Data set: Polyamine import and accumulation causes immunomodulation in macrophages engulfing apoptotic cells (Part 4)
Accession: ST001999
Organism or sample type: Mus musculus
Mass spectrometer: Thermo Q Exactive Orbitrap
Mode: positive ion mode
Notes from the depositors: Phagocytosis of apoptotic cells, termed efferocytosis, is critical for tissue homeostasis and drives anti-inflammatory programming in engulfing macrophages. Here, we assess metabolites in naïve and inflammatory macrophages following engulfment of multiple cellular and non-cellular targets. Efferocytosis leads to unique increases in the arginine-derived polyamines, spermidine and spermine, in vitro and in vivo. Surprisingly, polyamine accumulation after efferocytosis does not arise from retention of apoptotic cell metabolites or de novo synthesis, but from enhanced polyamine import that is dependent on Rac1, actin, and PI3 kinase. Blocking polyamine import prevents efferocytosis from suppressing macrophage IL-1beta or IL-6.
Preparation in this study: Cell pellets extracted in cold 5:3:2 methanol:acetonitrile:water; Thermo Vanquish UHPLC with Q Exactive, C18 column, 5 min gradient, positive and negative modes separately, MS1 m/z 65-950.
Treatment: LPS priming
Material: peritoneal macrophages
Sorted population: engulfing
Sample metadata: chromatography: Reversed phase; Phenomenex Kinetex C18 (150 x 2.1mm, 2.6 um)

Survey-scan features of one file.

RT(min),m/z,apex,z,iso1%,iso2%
4.46,83.061,2.0e7,-,-,-
4.46,89.507,3.8e6,-,-,-
4.50,83.061,1.9e7,-,-,-
4.53,113.964,2.4e7,-,-,-
4.53,141.958,1.7e7,-,-,-
4.55,159.969,1.3e7,-,-,-
4.62,90.526,5.2e6,-,-,-
4.63,159.969,1.3e7,-,-,-
4.63,76.040,5.9e6,-,-,-
4.63,113.071,2.9e6,-,-,-
4.72,159.969,1.2e7,-,-,-
4.73,98.512,2.1e7,-,-,-
4.73,83.061,1.4e7,-,-,-
4.77,170.096,3.4e6,-,-,-
4.81,76.040,5.9e6,-,-,-
4.84,98.513,1.5e7,-,-,-
4.86,83.061,1.5e7,-,-,-
4.88,159.969,9.0e6,-,-,-
